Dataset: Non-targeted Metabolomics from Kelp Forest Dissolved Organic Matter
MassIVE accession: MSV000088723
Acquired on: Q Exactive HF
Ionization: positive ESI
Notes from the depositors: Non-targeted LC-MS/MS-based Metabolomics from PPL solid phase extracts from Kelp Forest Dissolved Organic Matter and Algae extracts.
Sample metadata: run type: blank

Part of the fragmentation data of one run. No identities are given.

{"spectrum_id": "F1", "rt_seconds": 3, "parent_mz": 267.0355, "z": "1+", "mz": [73.0474, 91.0578, 211.0273, 227.0224, 229.0016, 247.0118, 251.0043, 252.9833, 265.0195, 267.0350], "y": [999, 904, 64, 119, 370, 59, 84, 283, 211, 219]}

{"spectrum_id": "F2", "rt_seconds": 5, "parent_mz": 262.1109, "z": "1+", "mz": [73.0474, 82.9852, 91.0341, 91.0579, 147.1143, 165.9235, 221.0849, 221.8557, 239.0949], "y": [476, 39, 38, 622, 52, 43, 119, 43, 999]}

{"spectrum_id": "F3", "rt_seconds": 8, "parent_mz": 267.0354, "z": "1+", "mz": [73.0474, 91.0578, 211.0271, 227.0223, 229.0015, 247.0128, 251.0051, 252.9833, 265.0195, 267.0354], "y": [999, 856, 65, 113, 346, 68, 77, 239, 214, 208]}

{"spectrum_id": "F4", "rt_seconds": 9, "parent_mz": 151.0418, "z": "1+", "mz": [67.0549, 75.0443, 81.0706, 93.0549, 95.0499, 95.0862, 105.0703, 109.0651, 109.1016, 151.0414], "y": [410, 320, 404, 389, 351, 630, 464, 420, 416, 999]}

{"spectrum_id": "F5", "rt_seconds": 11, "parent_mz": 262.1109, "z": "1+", "mz": [73.0475, 91.0578, 221.0841, 239.0666, 239.0949], "y": [390, 469, 104, 52, 999]}

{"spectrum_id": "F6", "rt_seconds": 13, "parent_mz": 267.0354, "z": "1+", "mz": [73.0474, 91.0578, 211.0263, 225.0428, 227.0224, 229.0015, 251.0043, 252.9832, 265.0195, 267.0353], "y": [999, 927, 53, 60, 106, 370, 64, 262, 225, 202]}

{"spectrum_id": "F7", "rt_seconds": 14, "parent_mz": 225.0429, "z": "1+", "mz": [73.0473, 75.0441, 91.0575, 95.0856, 204.0993, 207.0317, 209.0114, 209.0313, 211.0082, 225.0425], "y": [19, 19, 36, 10, 11, 23, 25, 20, 28, 999]}

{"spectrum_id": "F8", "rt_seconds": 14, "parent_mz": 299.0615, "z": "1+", "mz": [73.0473, 120.0906, 197.8314, 268.9984, 269.9784, 285.0304], "y": [323, 171, 181, 251, 263, 999]}

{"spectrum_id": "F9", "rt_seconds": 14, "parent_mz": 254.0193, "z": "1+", "mz": [72.1006, 73.0474, 74.0469, 74.0508, 91.0578, 145.1493, 226.0441, 229.0018, 230.0020, 252.0062], "y": [208, 946, 454, 210, 999, 202, 370, 312, 714, 273]}

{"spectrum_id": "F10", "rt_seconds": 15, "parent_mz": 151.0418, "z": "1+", "mz": [67.0547, 81.0703, 93.0544, 95.0859, 100.9357, 105.0702, 109.0654, 109.1012, 123.0448, 151.0413], "y": [384, 491, 498, 752, 516, 700, 496, 437, 390, 999]}

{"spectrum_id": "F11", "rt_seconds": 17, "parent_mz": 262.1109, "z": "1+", "mz": [73.0474, 91.0578, 114.0733, 139.0161, 189.0064, 221.0840, 239.0949], "y": [471, 539, 33, 33, 36, 90, 999]}

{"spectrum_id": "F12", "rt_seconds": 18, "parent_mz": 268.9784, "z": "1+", "mz": [223.9532, 264.7436, 268.9781], "y": [32, 33, 999]}

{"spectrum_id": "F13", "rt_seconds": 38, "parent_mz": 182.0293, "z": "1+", "mz": [80.9456, 98.9561, 116.9664, 130.9820, 144.9975, 156.9975, 159.0132, 168.0139, 175.0081, 182.0290], "y": [76, 30, 155, 209, 139, 77, 999, 27, 41, 27]}

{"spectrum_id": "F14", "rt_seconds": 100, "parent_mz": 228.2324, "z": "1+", "mz": [60.0450, 134.0241, 186.9539, 204.9660, 218.1841, 218.2109, 228.2323], "y": [58, 30, 114, 63, 46, 102, 999]}

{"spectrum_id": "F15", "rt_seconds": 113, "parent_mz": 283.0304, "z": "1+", "mz": [89.0602, 130.9125, 133.0854, 249.7396, 266.9982, 268.9781], "y": [424, 74, 92, 70, 101, 999]}

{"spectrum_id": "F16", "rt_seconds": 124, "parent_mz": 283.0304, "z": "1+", "mz": [58.9464, 89.0603, 146.0048, 219.9856, 246.9068, 266.9988, 268.9782], "y": [90, 587, 92, 155, 92, 209, 999]}

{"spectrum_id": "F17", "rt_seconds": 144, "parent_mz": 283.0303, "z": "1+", "mz": [56.9611, 89.0602, 133.0856, 137.9387, 267.0003, 268.9779], "y": [101, 644, 146, 117, 133, 999]}

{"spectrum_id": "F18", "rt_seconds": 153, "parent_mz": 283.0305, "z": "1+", "mz": [79.9557, 89.0601, 101.9145, 266.9995, 268.9779], "y": [113, 429, 108, 165, 999]}

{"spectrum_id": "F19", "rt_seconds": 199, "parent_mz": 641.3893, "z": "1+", "mz": [57.0706, 74.0970, 89.0601, 216.9256, 254.2131, 274.1820, 303.3230, 415.2549, 488.3427], "y": [37, 999, 43, 224, 32, 42, 72, 129, 136]}

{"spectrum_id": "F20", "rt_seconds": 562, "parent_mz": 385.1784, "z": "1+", "mz": [74.0969, 91.0639, 217.7938, 303.3284, 313.8110, 344.1357, 385.1782], "y": [57, 35, 216, 75, 42, 62, 999]}

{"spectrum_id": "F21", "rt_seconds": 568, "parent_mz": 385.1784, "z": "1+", "mz": [74.0968, 217.7846, 220.0612, 245.0900, 247.7645, 303.3158, 344.1325, 385.1786], "y": [66, 224, 47, 44, 56, 60, 52, 999]}

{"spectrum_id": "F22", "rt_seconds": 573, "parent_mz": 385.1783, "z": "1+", "mz": [79.9763, 96.0696, 217.0502, 303.3191, 385.1788], "y": [36, 38, 242, 72, 999]}

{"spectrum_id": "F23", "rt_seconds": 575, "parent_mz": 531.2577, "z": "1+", "mz": [73.8991, 105.8466, 240.9871, 286.7148, 303.3343, 320.3506, 411.3062, 416.2228, 523.0707, 531.2554], "y": [55, 59, 67, 64, 62, 56, 113, 59, 62, 999]}

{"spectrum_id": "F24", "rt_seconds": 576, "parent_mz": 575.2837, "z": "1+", "mz": [63.9191, 104.1418, 142.9383, 316.1767, 323.0562, 455.3335, 575.2844], "y": [49, 37, 56, 43, 46, 166, 999]}

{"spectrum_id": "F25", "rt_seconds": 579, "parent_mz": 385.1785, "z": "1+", "mz": [67.0800, 113.1041, 114.9260, 162.9443, 220.0437, 266.0654, 267.7892, 303.3258, 385.1785], "y": [34, 35, 34, 34, 114, 36, 38, 45, 999]}

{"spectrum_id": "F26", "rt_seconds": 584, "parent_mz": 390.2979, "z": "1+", "mz": [52.9466, 74.0970, 369.4233, 390.2986], "y": [28, 120, 32, 999]}

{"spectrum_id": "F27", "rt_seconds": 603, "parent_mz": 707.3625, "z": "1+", "mz": [67.8923, 186.2140, 216.1723, 303.3287, 413.0771, 587.4147, 707.3618], "y": [32, 36, 41, 61, 34, 289, 999]}

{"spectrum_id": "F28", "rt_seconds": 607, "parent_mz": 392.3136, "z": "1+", "mz": [66.9998, 74.0970, 80.9135, 250.1785, 264.1939, 303.3167, 392.3135], "y": [20, 77, 25, 161, 214, 32, 999]}

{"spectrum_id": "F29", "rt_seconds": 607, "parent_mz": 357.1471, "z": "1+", "mz": [268.2073, 339.2428, 357.1472], "y": [39, 48, 999]}

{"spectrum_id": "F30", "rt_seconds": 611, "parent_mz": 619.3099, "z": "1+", "mz": [54.0378, 111.0561, 139.9199, 199.9911, 217.1531, 297.9814, 303.3308, 499.3593, 619.3099], "y": [37, 41, 38, 39, 242, 48, 92, 238, 999]}

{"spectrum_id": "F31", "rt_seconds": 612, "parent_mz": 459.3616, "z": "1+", "mz": [51.0356, 52.9198, 56.0305, 58.9226, 74.0970, 90.8822, 183.0337, 303.3396], "y": [147, 102, 115, 102, 999, 116, 114, 252]}

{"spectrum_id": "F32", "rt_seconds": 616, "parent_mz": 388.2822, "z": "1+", "mz": [74.0971, 89.0604, 184.8522, 388.2840], "y": [153, 71, 51, 999]}

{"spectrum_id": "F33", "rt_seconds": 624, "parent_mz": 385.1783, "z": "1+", "mz": [133.1016, 134.9898, 141.1269, 193.9014, 212.1100, 217.9608, 333.8175, 349.2353, 350.8799, 385.1776], "y": [17, 13, 14, 15, 14, 69, 14, 140, 14, 999]}

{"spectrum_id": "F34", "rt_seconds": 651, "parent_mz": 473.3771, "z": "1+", "mz": [57.0706, 74.0970, 148.1029, 303.3307], "y": [90, 999, 28, 49]}

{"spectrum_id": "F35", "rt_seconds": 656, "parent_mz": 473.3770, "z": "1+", "mz": [57.0706, 74.0970, 218.0103], "y": [85, 999, 165]}

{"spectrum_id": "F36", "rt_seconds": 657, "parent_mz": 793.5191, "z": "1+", "mz": [57.0707, 74.0970, 274.7792, 278.3075, 303.3168, 328.1475, 335.1654, 353.1754, 376.1920, 426.1975], "y": [41, 426, 31, 28, 75, 28, 999, 60, 122, 28]}

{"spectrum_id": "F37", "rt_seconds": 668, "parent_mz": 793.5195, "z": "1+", "mz": [74.0970, 74.1015, 79.8941, 179.8796, 223.9199, 335.1650, 344.2022, 353.1750, 376.1926, 580.7407], "y": [447, 59, 34, 37, 38, 999, 37, 47, 164, 44]}

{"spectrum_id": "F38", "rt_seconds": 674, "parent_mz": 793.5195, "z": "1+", "mz": [57.9520, 74.0970, 105.1152, 153.8703, 303.3146, 335.1650, 353.1765, 376.1918, 384.6918, 656.1747], "y": [37, 363, 39, 37, 112, 999, 59, 128, 45, 39]}

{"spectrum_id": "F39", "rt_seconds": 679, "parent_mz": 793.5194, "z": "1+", "mz": [74.0970, 180.9807, 208.2272, 216.8269, 216.8518, 283.2971, 303.3347, 335.1647, 369.8047, 376.1917], "y": [416, 38, 39, 79, 240, 38, 74, 999, 39, 168]}

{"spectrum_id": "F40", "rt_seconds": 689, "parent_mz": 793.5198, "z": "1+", "mz": [74.0970, 75.9963, 96.0792, 217.7865, 303.3291, 335.1649, 353.1761, 376.1921, 514.3123, 656.4774], "y": [445, 33, 45, 197, 64, 999, 50, 139, 45, 35]}

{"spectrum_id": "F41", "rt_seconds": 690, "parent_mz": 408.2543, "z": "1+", "mz": [57.0707, 74.0971, 88.8693, 189.1370, 218.1271, 220.9364, 257.7378, 303.3156, 335.1653], "y": [62, 999, 61, 59, 308, 57, 67, 69, 187]}

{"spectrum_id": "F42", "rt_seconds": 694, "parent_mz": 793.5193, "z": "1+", "mz": [72.0599, 74.0971, 303.3063, 303.3477, 335.1649, 353.1756, 376.1922], "y": [38, 363, 84, 89, 999, 43, 112]}

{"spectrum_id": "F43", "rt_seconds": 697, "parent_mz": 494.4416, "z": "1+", "mz": [53.0798, 57.0707, 60.9058, 74.0970, 198.0557, 217.2389, 303.3400, 324.3734, 472.3122], "y": [33, 118, 31, 999, 33, 178, 75, 41, 42]}

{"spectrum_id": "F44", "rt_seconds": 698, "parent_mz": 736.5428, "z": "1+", "mz": [57.0706, 74.0971, 85.9903, 303.3256, 438.9262, 439.2021, 495.2622, 551.3287, 607.3879], "y": [116, 999, 24, 63, 29, 82, 91, 38, 35]}

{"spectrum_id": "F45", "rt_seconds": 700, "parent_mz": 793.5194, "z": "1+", "mz": [57.0706, 74.0971, 96.0787, 151.1831, 203.1110, 335.1194, 335.1650, 376.1941, 408.2521, 747.0664], "y": [29, 405, 36, 33, 29, 42, 999, 134, 33, 29]}

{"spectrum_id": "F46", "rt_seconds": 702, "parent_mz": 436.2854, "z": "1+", "mz": [57.0706, 74.0970, 151.8131, 303.3417, 319.0005, 341.4169, 363.1984], "y": [91, 999, 60, 135, 57, 49, 124]}

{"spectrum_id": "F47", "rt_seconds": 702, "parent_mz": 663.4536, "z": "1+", "mz": [55.0282, 57.0706, 251.0471, 327.0780, 383.1404, 439.2030, 495.2660, 495.3511, 551.3286, 607.3887], "y": [36, 218, 36, 336, 472, 624, 999, 25, 430, 92]}

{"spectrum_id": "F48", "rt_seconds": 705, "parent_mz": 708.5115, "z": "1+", "mz": [57.0705, 216.9702, 303.3394, 327.0777, 383.1397, 439.2029, 495.2663, 551.3289, 607.3923, 663.4518], "y": [165, 183, 69, 241, 430, 685, 999, 563, 326, 68]}

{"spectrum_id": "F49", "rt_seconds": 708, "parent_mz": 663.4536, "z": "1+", "mz": [55.0284, 57.0706, 219.0482, 327.0779, 383.1409, 439.2039, 495.1833, 495.2658, 551.3292, 607.3889], "y": [36, 225, 84, 361, 487, 662, 38, 999, 377, 98]}

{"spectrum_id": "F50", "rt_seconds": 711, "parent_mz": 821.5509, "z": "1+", "mz": [57.0707, 74.0970, 96.0789, 238.9025, 335.1650, 349.1788, 363.1960, 376.1940, 404.2212, 459.0048], "y": [70, 564, 69, 73, 775, 114, 999, 96, 111, 64]}

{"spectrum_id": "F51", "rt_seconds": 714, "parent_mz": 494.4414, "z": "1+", "mz": [57.0707, 74.0970, 206.1122, 216.8792, 216.9004, 303.3275, 329.2728, 358.1510, 387.1759], "y": [137, 999, 53, 74, 361, 95, 42, 183, 66]}

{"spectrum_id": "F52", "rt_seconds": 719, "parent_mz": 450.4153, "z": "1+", "mz": [57.0707, 74.0971, 129.9882, 218.0005, 237.1714, 284.0191, 303.3205], "y": [101, 999, 59, 185, 47, 51, 52]}

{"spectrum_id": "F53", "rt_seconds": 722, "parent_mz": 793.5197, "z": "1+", "mz": [74.0971, 210.1840, 335.1654, 376.1912, 385.1771, 588.8616, 659.6428, 713.9671, 782.0067], "y": [431, 85, 999, 76, 130, 63, 80, 63, 65]}

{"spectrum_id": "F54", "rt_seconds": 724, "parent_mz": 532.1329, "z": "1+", "mz": [74.0970, 75.1031, 129.9876, 357.1469, 398.1711], "y": [102, 27, 50, 999, 45]}

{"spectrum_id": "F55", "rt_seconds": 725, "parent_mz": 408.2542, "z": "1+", "mz": [57.0708, 62.0640, 74.0970, 89.9739, 217.8913, 278.0027, 303.3370, 335.1632, 374.3314], "y": [74, 45, 999, 40, 149, 42, 61, 297, 47]}

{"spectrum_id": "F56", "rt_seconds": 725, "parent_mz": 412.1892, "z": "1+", "mz": [74.0968, 91.0992, 117.9154, 129.9875, 239.8687, 371.1627], "y": [101, 57, 56, 193, 60, 999]}

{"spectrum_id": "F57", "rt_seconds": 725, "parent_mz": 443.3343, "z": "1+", "mz": [52.9158, 164.0826, 171.0149, 185.0296, 217.7730, 303.3138, 443.3355], "y": [30, 35, 41, 131, 162, 56, 999]}

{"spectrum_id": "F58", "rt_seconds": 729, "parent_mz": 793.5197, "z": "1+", "mz": [74.0971, 303.3267, 335.1651, 357.1480, 376.1902, 385.1781, 538.9125, 593.6172, 716.7397], "y": [339, 60, 999, 51, 149, 130, 48, 47, 51]}

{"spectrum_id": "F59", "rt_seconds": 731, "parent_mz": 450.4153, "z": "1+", "mz": [56.9686, 57.0708, 66.0519, 67.0905, 74.0970, 115.9388, 121.1521, 150.0195, 216.7970, 303.3325], "y": [45, 107, 46, 48, 999, 48, 54, 58, 385, 132]}

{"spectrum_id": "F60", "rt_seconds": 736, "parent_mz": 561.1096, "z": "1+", "mz": [74.0968, 81.9700, 90.9772, 92.9212, 217.0025, 303.3144, 357.1469, 386.1802, 398.1721, 425.1315], "y": [33, 35, 45, 34, 187, 53, 999, 76, 45, 84]}

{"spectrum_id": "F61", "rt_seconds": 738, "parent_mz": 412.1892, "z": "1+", "mz": [60.9904, 62.9823, 74.0970, 102.0953, 129.9879, 219.7920, 247.0041, 371.1628], "y": [49, 73, 104, 56, 186, 51, 48, 999]}

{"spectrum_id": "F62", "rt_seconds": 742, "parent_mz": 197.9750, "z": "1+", "mz": [62.9824, 85.9981, 90.9769, 129.9876, 142.1591], "y": [999, 144, 85, 704, 585]}

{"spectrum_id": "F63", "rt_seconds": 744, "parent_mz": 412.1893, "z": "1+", "mz": [74.0970, 129.9875, 371.1116, 371.1626], "y": [104, 158, 91, 999]}

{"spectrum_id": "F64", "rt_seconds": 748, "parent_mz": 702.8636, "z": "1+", "mz": [64.9782, 89.0599, 90.9770, 129.9881, 146.1506, 158.9641, 221.2542, 221.2740, 226.9511, 294.9381], "y": [41, 39, 625, 49, 37, 526, 46, 57, 999, 50]}

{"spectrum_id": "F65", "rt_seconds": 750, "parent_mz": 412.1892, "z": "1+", "mz": [62.0761, 64.0363, 74.0968, 129.9877, 141.1088, 303.3453, 371.1131, 371.1625, 386.1307], "y": [47, 47, 116, 242, 46, 94, 80, 999, 58]}

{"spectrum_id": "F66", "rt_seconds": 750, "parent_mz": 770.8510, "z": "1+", "mz": [74.0972, 90.9771, 158.9641, 209.1333, 226.9514, 362.9251, 371.1649, 579.6814], "y": [89, 454, 492, 44, 999, 77, 80, 48]}

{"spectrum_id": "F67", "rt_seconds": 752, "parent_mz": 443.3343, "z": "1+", "mz": [50.0442, 161.0105, 171.0134, 185.0305, 217.7625, 303.3354, 379.4107, 443.3357], "y": [33, 29, 35, 116, 155, 52, 40, 999]}

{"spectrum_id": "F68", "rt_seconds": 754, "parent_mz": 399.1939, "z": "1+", "mz": [64.9778, 315.1533, 358.1502, 399.1927], "y": [69, 83, 217, 999]}

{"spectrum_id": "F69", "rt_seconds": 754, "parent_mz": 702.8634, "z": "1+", "mz": [59.9970, 89.0599, 90.9771, 158.9640, 226.9515, 353.1998, 363.9491, 382.3603, 421.3959, 639.4458], "y": [36, 55, 704, 615, 999, 42, 44, 40, 41, 49]}

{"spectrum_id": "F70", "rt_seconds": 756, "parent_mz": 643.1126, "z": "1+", "mz": [90.9771, 158.9633, 217.1317, 217.1572, 303.3234, 371.1626, 371.2167, 412.1888, 439.1521, 526.3029], "y": [82, 35, 104, 41, 39, 999, 46, 47, 115, 25]}

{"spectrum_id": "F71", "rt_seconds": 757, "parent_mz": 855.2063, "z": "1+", "mz": [95.0209, 303.3190, 371.1633, 657.4210, 717.2580, 719.3377, 855.2037], "y": [43, 87, 551, 39, 44, 185, 999]}

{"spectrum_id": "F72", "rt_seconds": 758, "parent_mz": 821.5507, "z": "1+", "mz": [64.9932, 74.0970, 303.3221, 340.9630, 349.1808, 367.1941, 390.2076, 462.4360, 713.9886, 764.9580], "y": [32, 360, 55, 36, 999, 40, 145, 32, 34, 42]}

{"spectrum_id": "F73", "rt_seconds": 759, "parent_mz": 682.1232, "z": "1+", "mz": [62.9825, 74.0971, 90.9769, 129.9875, 218.0191, 312.2915, 371.1631, 412.1900, 439.1524, 478.1646], "y": [51, 34, 41, 129, 130, 31, 999, 40, 61, 42]}

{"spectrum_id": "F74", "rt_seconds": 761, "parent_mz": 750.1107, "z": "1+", "mz": [74.0973, 90.9776, 129.9877, 303.3174, 371.1628, 412.1910, 439.1475, 478.1620, 542.1736, 691.4785], "y": [65, 39, 97, 41, 999, 47, 162, 92, 33, 29]}

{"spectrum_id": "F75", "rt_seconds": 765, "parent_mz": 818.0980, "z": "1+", "mz": [90.9768, 129.9876, 171.0042, 267.7495, 371.1624, 439.1525, 478.1622, 603.3918], "y": [52, 120, 41, 44, 999, 223, 101, 43]}

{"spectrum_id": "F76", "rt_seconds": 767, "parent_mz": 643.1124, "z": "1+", "mz": [90.9771, 97.1217, 158.9645, 217.0257, 217.0527, 273.9735, 303.3176, 371.1624, 412.1882, 439.1505], "y": [116, 11, 41, 50, 32, 11, 22, 999, 35, 110]}

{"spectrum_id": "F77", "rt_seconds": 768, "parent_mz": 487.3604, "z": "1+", "mz": [74.0972, 129.9882, 167.8018, 200.9298, 303.3299, 442.0143, 487.3613], "y": [233, 39, 36, 36, 107, 36, 999]}

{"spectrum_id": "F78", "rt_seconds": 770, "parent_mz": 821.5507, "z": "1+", "mz": [74.0970, 216.8270, 216.8522, 303.3156, 303.3469, 349.1808, 367.1904, 371.1602, 390.2070, 390.7287], "y": [416, 49, 193, 40, 51, 999, 54, 41, 146, 40]}

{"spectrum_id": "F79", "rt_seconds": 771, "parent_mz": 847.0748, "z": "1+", "mz": [90.9771, 102.1306, 158.9642, 217.2155, 226.9512, 303.3301, 371.1624, 371.2149, 439.1508, 507.1355], "y": [85, 33, 58, 182, 33, 49, 999, 44, 287, 59]}

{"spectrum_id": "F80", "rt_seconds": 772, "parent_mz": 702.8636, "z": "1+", "mz": [64.0098, 89.0596, 90.9771, 158.9642, 226.9513, 644.0563], "y": [38, 38, 638, 597, 999, 48]}

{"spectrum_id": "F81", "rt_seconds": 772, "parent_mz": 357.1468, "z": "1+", "mz": [88.0812, 137.1573, 164.9593, 219.8019, 244.1453, 357.1465], "y": [42, 37, 37, 127, 44, 999]}

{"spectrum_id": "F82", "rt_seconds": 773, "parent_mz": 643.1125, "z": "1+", "mz": [90.9771, 158.9636, 217.0431, 303.3187, 314.0864, 371.1624, 412.1870, 439.1495, 499.4506, 540.4473], "y": [109, 37, 75, 22, 11, 999, 50, 116, 12, 13]}

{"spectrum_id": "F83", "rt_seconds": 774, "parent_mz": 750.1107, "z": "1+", "mz": [62.9822, 120.8829, 129.9878, 136.8316, 303.3126, 371.1624, 385.9044, 412.1893, 439.1522, 478.1599], "y": [39, 29, 122, 30, 51, 999, 34, 44, 144, 69]}

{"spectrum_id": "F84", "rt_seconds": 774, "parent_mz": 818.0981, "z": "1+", "mz": [90.9771, 129.9877, 175.1082, 304.1913, 309.2130, 371.1125, 371.1628, 412.1843, 439.1504, 478.1602], "y": [50, 112, 41, 40, 41, 67, 999, 64, 160, 73]}

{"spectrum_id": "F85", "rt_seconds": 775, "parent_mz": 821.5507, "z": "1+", "mz": [74.0970, 76.8988, 102.0253, 202.2070, 303.3402, 308.6847, 349.1805, 390.2061, 704.5844], "y": [453, 56, 55, 59, 77, 57, 999, 97, 62]}

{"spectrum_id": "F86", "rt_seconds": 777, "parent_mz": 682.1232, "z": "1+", "mz": [62.9825, 74.0971, 90.9771, 129.9877, 217.8457, 371.1626, 371.2169, 412.1861, 439.1499, 478.1583], "y": [37, 39, 45, 139, 119, 999, 42, 50, 70, 34]}

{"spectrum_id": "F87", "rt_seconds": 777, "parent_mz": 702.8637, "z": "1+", "mz": [90.9771, 158.9643, 226.9516, 362.9268, 371.1648], "y": [707, 647, 999, 40, 59]}

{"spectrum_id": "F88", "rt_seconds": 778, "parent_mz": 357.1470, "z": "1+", "mz": [303.3174, 303.3548, 351.1452, 357.1471], "y": [124, 72, 57, 999]}

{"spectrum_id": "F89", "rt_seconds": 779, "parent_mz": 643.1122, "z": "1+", "mz": [90.9773, 127.0590, 131.8288, 158.9646, 295.1870, 371.1625, 412.1882, 439.1494], "y": [108, 12, 10, 34, 12, 999, 44, 101]}

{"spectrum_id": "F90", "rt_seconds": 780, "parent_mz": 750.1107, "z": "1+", "mz": [90.9770, 129.9874, 217.7480, 217.7738, 303.3282, 371.1624, 371.2163, 412.1858, 439.1501, 478.1595], "y": [60, 114, 104, 45, 42, 999, 36, 39, 155, 49]}

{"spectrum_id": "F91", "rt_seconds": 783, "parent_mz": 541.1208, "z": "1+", "mz": [53.9860, 58.9823, 64.9780, 82.0319, 217.0288, 217.0539, 303.3225, 541.1201], "y": [54, 46, 68, 61, 300, 99, 110, 999]}

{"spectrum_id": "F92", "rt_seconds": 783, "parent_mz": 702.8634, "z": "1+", "mz": [89.0602, 90.9771, 129.0430, 158.9642, 187.1759, 226.9260, 226.9516, 226.9725, 362.9291, 371.1630], "y": [26, 672, 24, 584, 28, 54, 999, 21, 38, 48]}

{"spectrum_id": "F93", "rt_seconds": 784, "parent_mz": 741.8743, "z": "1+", "mz": [54.0012, 62.9825, 90.9771, 129.9876, 158.9639, 197.9755, 217.8506, 226.9510, 265.9623, 316.0983], "y": [62, 109, 524, 999, 358, 231, 264, 620, 886, 62]}

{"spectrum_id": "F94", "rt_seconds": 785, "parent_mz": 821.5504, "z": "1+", "mz": [74.0968, 116.1083, 155.9566, 227.9307, 349.1318, 349.1801, 390.2046], "y": [338, 47, 53, 45, 59, 999, 110]}

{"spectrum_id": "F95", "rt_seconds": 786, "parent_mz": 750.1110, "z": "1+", "mz": [90.9771, 129.9881, 200.9586, 302.2305, 303.3321, 371.1631, 439.1496, 478.1614, 742.4188], "y": [62, 55, 34, 28, 68, 999, 163, 105, 31]}

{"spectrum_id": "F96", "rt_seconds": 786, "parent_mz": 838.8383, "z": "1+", "mz": [74.0974, 85.0192, 90.9772, 158.9641, 226.9515, 294.9408, 362.9277, 430.9169, 467.7689, 632.6606], "y": [39, 40, 440, 515, 999, 44, 233, 68, 45, 37]}

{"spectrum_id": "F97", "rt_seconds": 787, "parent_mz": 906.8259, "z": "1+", "mz": [74.0969, 90.9771, 158.9640, 226.9515, 226.9760, 307.0809, 362.9274, 371.1700, 430.9137, 667.5356], "y": [70, 487, 490, 999, 73, 56, 218, 62, 89, 55]}

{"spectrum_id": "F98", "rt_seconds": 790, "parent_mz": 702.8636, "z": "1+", "mz": [90.9771, 112.8762, 133.0854, 158.9642, 225.0045, 226.9262, 226.9516, 265.9113, 362.9242, 371.1628], "y": [856, 31, 33, 650, 36, 56, 999, 28, 51, 51]}

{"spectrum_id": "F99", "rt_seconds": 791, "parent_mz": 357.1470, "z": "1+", "mz": [106.0484, 107.8441, 217.8422, 256.9147, 303.3289, 357.1464], "y": [61, 51, 243, 50, 94, 999]}

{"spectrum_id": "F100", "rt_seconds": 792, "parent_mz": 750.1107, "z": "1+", "mz": [90.9769, 96.9246, 129.9874, 371.1624, 371.2152, 439.1495, 478.1596], "y": [51, 29, 114, 999, 49, 135, 57]}
